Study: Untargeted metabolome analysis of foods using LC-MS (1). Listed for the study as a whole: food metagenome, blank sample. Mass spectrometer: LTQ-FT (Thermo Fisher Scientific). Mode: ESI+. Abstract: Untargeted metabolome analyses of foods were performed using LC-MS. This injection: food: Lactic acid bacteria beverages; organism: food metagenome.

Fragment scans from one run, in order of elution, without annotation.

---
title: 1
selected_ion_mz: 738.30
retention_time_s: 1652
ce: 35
peaks:
- [430.9011, 0.036]
- [439.4212, 0.036]
- [517.1815, 0.459]
- [534.5509, 0.142]
- [535.2347, 0.163]
- [615.6536, 0.061]
- [697.5184, 0.109]
- [720.1239, 1.000]
- [720.8749, 0.128]

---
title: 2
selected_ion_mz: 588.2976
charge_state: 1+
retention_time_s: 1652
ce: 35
peaks:
- [285.2004, 0.035]
- [356.1646, 0.034]
- [366.1959, 0.046]
- [374.2438, 0.041]
- [384.1035, 0.372]
- [385.1379, 0.232]
- [402.1270, 1.000]
- [403.1165, 0.486]
- [517.1458, 0.084]
- [570.9462, 0.058]

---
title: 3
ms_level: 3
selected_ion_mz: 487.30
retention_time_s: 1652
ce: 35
peaks:
- [138.8870, 0.032]
- [184.0695, 0.066]
- [198.0531, 0.118]
- [209.0983, 0.304]
- [225.0789, 0.348]
- [226.1497, 0.658]
- [243.1233, 1.000]
- [245.1926, 0.870]
- [323.3996, 0.043]
- [452.4336, 0.037]
- [469.3625, 0.078]
- [470.4029, 0.615]

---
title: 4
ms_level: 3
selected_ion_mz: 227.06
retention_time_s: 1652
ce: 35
peaks:
- [167.8545, 0.036]
- [199.1634, 1.000]

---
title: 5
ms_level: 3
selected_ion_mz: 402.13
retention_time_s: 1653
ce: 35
peaks:
- [302.9159, 0.066]
- [356.2235, 0.041]
- [358.3485, 0.047]
- [366.2911, 0.085]
- [374.1857, 0.031]
- [384.1495, 1.000]
- [391.5570, 0.039]

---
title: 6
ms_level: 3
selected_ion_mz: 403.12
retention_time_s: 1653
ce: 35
peaks:
- [357.3221, 0.033]
- [367.3086, 0.125]
- [385.2614, 1.000]

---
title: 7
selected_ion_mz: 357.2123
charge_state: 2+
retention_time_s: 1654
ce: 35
peaks:
- [199.0398, 0.150]
- [227.0389, 0.315]
- [487.3118, 1.000]
- [488.3586, 0.191]
- [600.3734, 0.100]
- [601.4005, 0.042]

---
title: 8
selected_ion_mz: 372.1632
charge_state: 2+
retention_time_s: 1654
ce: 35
peaks:
- [217.0376, 0.137]
- [245.0182, 0.315]
- [333.6481, 0.032]
- [345.2169, 0.060]
- [350.5411, 0.044]
- [354.4151, 0.263]
- [355.2222, 0.044]
- [363.1385, 1.000]
- [363.7974, 0.148]
- [499.3392, 0.638]
- [500.3427, 0.072]
- [596.3864, 0.068]

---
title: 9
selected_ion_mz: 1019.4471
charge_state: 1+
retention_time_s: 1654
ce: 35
peaks:
- [341.3559, 0.092]
- [411.4337, 0.067]
- [429.3284, 0.117]
- [447.2395, 0.482]
- [510.4545, 0.063]
- [538.4769, 0.149]
- [555.5597, 0.059]
- [599.6204, 0.105]
- [626.6060, 0.071]
- [771.4725, 0.077]
- [818.2196, 0.118]
- [833.4928, 1.000]
- [836.7262, 0.183]
- [854.5800, 0.408]
- [872.5524, 0.192]
- [939.9156, 0.064]
- [983.4501, 0.167]
- [1001.4895, 0.125]

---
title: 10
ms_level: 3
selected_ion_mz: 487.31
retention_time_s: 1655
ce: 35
peaks:
- [180.0530, 0.037]
- [183.9543, 0.078]
- [197.9545, 0.031]
- [208.2926, 0.097]
- [209.0135, 0.362]
- [225.1146, 0.511]
- [226.0887, 0.929]
- [243.1717, 1.000]
- [245.1711, 0.534]
- [372.9651, 0.040]
- [452.4126, 0.091]
- [469.6965, 0.175]
- [470.3516, 0.530]

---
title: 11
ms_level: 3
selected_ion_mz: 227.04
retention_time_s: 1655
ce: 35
peaks:
- [199.1668, 1.000]

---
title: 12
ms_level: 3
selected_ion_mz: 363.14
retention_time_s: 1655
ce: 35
peaks:
- [245.0186, 0.051]
- [247.0593, 0.045]
- [261.3349, 0.059]
- [287.7026, 0.060]
- [305.7210, 0.031]
- [322.3766, 0.071]
- [327.8731, 0.031]
- [333.2858, 0.161]
- [345.4544, 0.720]
- [346.2780, 0.064]
- [349.1200, 0.047]
- [354.2024, 1.000]
- [354.8394, 0.182]

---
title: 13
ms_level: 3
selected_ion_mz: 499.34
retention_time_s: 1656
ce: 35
peaks:
- [195.1725, 0.124]
- [239.1338, 0.431]
- [245.4164, 0.035]
- [352.3528, 1.000]
- [398.3376, 0.038]
- [446.4210, 0.156]
- [481.3223, 0.201]

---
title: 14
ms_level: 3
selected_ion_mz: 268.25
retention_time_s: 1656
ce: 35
peaks:
- [212.1403, 1.000]
- [252.1333, 0.033]

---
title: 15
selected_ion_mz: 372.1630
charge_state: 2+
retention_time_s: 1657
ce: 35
peaks:
- [217.1024, 0.136]
- [245.0586, 0.324]
- [345.3338, 0.041]
- [354.3579, 0.175]
- [363.1499, 1.000]
- [363.7981, 0.130]
- [499.3118, 0.715]
- [500.3600, 0.065]
- [596.3311, 0.082]

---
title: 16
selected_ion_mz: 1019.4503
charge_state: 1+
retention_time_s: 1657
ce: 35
peaks:
- [367.2271, 0.152]
- [447.0916, 0.756]
- [548.4285, 0.199]
- [555.3646, 0.366]
- [564.2963, 0.071]
- [635.4648, 0.079]
- [656.0999, 0.156]
- [731.9374, 0.204]
- [818.1921, 0.042]
- [833.3877, 1.000]
- [854.3260, 0.344]
- [872.8169, 0.124]
- [905.4089, 0.071]
- [983.5619, 0.101]
- [1001.3524, 0.479]

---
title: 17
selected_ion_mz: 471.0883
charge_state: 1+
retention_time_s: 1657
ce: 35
peaks:
- [157.0587, 0.118]
- [219.1248, 0.248]
- [308.3279, 0.627]
- [309.0718, 0.258]
- [345.2667, 0.616]
- [366.1927, 0.095]
- [380.7714, 0.288]
- [399.4891, 0.151]
- [400.2921, 0.066]
- [422.0639, 0.448]
- [423.2119, 0.084]
- [425.1521, 0.093]
- [435.0533, 0.129]
- [452.6606, 1.000]
- [453.3636, 0.297]
- [457.8906, 0.833]
- [462.3387, 0.085]
- [467.1772, 0.206]

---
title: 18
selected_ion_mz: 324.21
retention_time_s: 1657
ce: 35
peaks:
- [268.2184, 1.000]

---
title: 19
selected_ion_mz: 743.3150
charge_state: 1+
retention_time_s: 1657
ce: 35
peaks:
- [251.0742, 0.064]
- [318.6844, 0.034]
- [352.1038, 0.037]
- [398.2393, 0.066]
- [438.5368, 0.040]
- [453.5392, 0.053]
- [465.3205, 0.117]
- [466.0453, 0.034]
- [483.1829, 0.245]
- [499.3264, 0.125]
- [550.2715, 0.058]
- [568.6133, 0.079]
- [596.3692, 1.000]
- [681.4046, 0.047]
- [689.8265, 0.057]
- [714.1274, 0.074]
- [725.3936, 0.386]
- [726.4359, 0.103]

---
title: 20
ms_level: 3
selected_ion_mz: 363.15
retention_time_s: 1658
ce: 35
peaks:
- [261.3431, 0.063]
- [296.8634, 0.075]
- [322.6501, 0.059]
- [331.3360, 0.030]
- [332.1588, 0.039]
- [333.3156, 0.105]
- [336.7868, 0.035]
- [345.3839, 0.478]
- [354.2282, 1.000]

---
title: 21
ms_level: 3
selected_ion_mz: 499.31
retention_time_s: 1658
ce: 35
peaks:
- [178.1166, 0.055]
- [195.0433, 0.206]
- [211.0643, 0.040]
- [239.2192, 0.936]
- [352.3380, 1.000]
- [380.2596, 0.057]
- [398.1562, 0.045]
- [446.4232, 0.260]
- [454.9956, 0.033]
- [463.5716, 0.057]
- [481.3223, 0.222]

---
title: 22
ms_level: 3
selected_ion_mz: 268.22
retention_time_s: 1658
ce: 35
peaks:
- [212.1550, 1.000]
- [252.1821, 0.075]

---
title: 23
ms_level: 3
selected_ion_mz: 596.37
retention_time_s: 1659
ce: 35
peaks:
- [352.1929, 0.059]
- [431.0530, 0.081]
- [467.1362, 0.042]
- [477.2996, 0.063]
- [511.2961, 0.051]
- [533.2949, 0.125]
- [534.4781, 0.107]
- [543.0928, 0.122]
- [550.6390, 0.037]
- [560.5500, 0.107]
- [568.4214, 0.456]
- [578.3600, 1.000]

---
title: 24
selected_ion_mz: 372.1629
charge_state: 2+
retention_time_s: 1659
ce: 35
peaks:
- [217.1140, 0.113]
- [244.9678, 0.354]
- [345.2636, 0.032]
- [354.1165, 0.129]
- [354.7785, 0.045]
- [363.1165, 1.000]
- [363.7471, 0.143]
- [398.2416, 0.031]
- [499.3530, 0.710]
- [500.3667, 0.089]
- [596.2564, 0.118]

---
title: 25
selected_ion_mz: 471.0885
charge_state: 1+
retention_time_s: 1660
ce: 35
peaks:
- [219.1632, 0.550]
- [245.3012, 0.161]
- [308.9014, 0.996]
- [345.2576, 0.367]
- [378.3517, 0.111]
- [381.7559, 0.168]
- [421.7825, 0.379]
- [423.0527, 0.125]
- [426.0174, 0.115]
- [429.0821, 0.396]
- [435.2797, 0.630]
- [441.0832, 0.175]
- [447.0596, 0.223]
- [452.3202, 0.147]
- [453.4495, 0.273]
- [454.1363, 0.858]
- [458.8299, 1.000]
- [461.9931, 0.385]

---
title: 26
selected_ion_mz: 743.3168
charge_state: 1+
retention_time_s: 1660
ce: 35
peaks:
- [398.2614, 0.140]
- [455.3846, 0.068]
- [465.1436, 0.066]
- [483.2123, 0.206]
- [499.3452, 0.212]
- [509.4744, 0.052]
- [534.2801, 0.034]
- [568.4432, 0.234]
- [578.3635, 0.102]
- [596.3949, 1.000]
- [628.1601, 0.063]
- [707.3889, 0.041]
- [723.7300, 0.036]
- [725.4968, 0.241]
- [726.4424, 0.097]
- [730.7818, 0.086]

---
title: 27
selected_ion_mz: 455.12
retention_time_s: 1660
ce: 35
peaks:
- [203.0906, 0.036]
- [215.1336, 0.109]
- [257.1902, 0.045]
- [275.1781, 0.305]
- [293.1672, 1.000]
- [294.1703, 0.041]
- [327.8940, 0.093]
- [329.1780, 0.511]
- [379.1937, 0.061]
- [407.2763, 0.047]
- [409.1935, 0.076]
- [414.0838, 0.041]
- [419.4181, 0.115]
- [427.2934, 0.195]
- [436.7233, 0.085]
- [440.2649, 0.059]
- [445.6520, 0.177]
- [447.3163, 0.051]

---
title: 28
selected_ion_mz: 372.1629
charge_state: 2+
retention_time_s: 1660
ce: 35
peaks:
- [217.0938, 0.102]
- [244.9705, 0.312]
- [354.4812, 0.131]
- [363.3576, 1.000]
- [364.3977, 0.041]
- [499.3155, 0.563]
- [500.3536, 0.119]
- [596.1998, 0.059]

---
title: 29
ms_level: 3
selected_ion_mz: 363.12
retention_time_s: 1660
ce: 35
peaks:
- [246.9134, 0.066]
- [330.3102, 0.049]
- [333.3914, 0.129]
- [345.2520, 0.233]
- [345.8680, 0.165]
- [349.2614, 0.033]
- [354.2536, 1.000]
- [355.3385, 0.049]

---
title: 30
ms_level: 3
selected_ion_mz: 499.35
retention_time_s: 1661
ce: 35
peaks:
- [195.0551, 0.074]
- [239.1800, 0.505]
- [334.2271, 0.054]
- [352.2355, 1.000]
- [398.2800, 0.033]
- [446.3205, 0.230]
- [464.0983, 0.055]
- [481.2553, 0.241]
